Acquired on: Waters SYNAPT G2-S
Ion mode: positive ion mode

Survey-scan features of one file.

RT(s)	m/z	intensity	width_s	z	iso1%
795	291.139	2.9e2	1	-	-
795	387.197	2.3e2	4	-	-
795	237.635	2.6e2	6	-	-
795	260.667	2.5e2	3	-	-
795	544.304	2.4e2	2	1	46
796	136.062	2.5e2	4	-	-
796	464.254	4.6e2	3	-	-
796	325.696	2.4e2	4	-	-
797	310.193	2.4e2	4	-	-
797	69.034	2.3e2	7	-	-
797	261.128	3.1e2	1	-	-
797	534.284	3.2e2	7	-	-
797	435.250	3.2e2	2	-	-
798	519.323	4.6e2	7	1	22
798	448.249	4.1e2	1	-	-
798	507.327	3.4e2	2	-	-
798	476.252	2.3e2	2	-	-
798	690.159	4.3e2	4	-	-
798	231.637	3.3e2	1	-	-
798	426.136	2.8e2	3	1	46
798	494.260	2.7e2	5	-	-
798	690.150	2.9e2	5	-	-
798	304.191	3.0e2	1	-	-
799	325.195	3.8e2	3	-	-
799	348.072	3.7e2	3	-	-
799	415.254	3.3e2	4	-	-
799	711.140	2.8e2	4	-	-
799	398.287	2.4e2	2	-	-
799	389.211	3.8e2	7	-	-
799	98.976	2.7e2	2	-	-
799	279.096	2.6e2	2	-	-
799	489.264	2.4e2	1	-	-
799	310.191	2.4e2	4	-	-
799	296.192	3.0e2	1	-	-
799	294.670	3.0e2	3	-	-
799	690.164	3.0e2	2	-	-
799	419.222	2.5e2	5	-	-
800	408.220	2.3e2	1	-	-
800	479.265	3.3e2	3	-	-
800	168.619	2.4e2	4	-	-
800	291.139	2.6e2	3	-	-
801	397.284	4.0e2	3	-	-
801	503.291	2.3e2	4	-	-
802	237.637	2.9e2	5	-	-
802	336.229	2.6e2	5	-	-
802	291.137	2.3e2	3	-	-
802	562.314	4.2e2	4	1	39
802	519.317	3.8e2	1	-	-
802	544.303	2.8e2	2	-	-
802	317.697	3.1e2	1	-	-
802	434.259	2.8e2	2	-	-
802	254.665	2.4e2	3	-	-
802	534.286	3.2e2	4	-	-
802	237.634	2.9e2	2	-	-
803	271.202	4.6e2	6	1	15
803	161.027	2.8e2	6	-	-
803	489.265	2.5e2	4	-	-
803	296.194	2.4e2	2	-	-
803	432.205	3.2e2	2	1	29
803	435.256	2.7e2	6	1	25
803	381.289	2.5e2	2	-	-
804	279.096	3.6e2	3	-	-
804	221.030	2.4e2	1	-	-
805	479.245	2.5e2	4	-	-
807	388.179	2.7e2	4	1	34
807	479.262	4.6e2	4	1	10
807	273.665	2.4e2	3	-	-
808	168.619	2.6e2	1	-	-
808	435.250	4.0e2	4	-	-
808	325.696	2.6e2	5	-	-
808	448.250	2.4e2	5	-	-
808	430.238	2.6e2	6	-	-
808	389.208	2.5e2	5	1	39
808	515.292	2.7e2	1	-	-
809	434.257	4.4e2	2	-	-
809	170.129	2.7e2	3	-	-
809	168.618	3.1e2	1	-	-
809	111.092	3.0e2	1	-	-
809	424.255	2.3e2	2	-	-
809	381.283	4.2e2	1	-	-
809	231.635	2.3e2	6	-	-
809	387.195	2.6e2	6	-	-
809	310.191	2.3e2	4	-	-
810	221.031	3.2e2	2	-	-
810	387.199	2.9e2	2	-	-
810	296.193	2.6e2	2	-	-
810	710.142	2.3e2	2	-	-
811	388.180	4.7e2	2	-	-
811	479.263	4.2e2	6	-	-
811	507.321	4.1e2	3	1	52
812	485.279	4.2e2	3	-	-
812	254.665	3.7e2	1	-	-
812	448.251	3.3e2	2	-	-
812	435.245	4.0e2	2	-	-
812	432.209	2.3e2	2	-	-
812	408.221	2.5e2	3	-	-
812	304.191	2.4e2	1	-	-
813	620.304	3.1e2	2	-	-
813	273.666	2.4e2	1	-	-
813	548.302	2.7e2	3	-	-
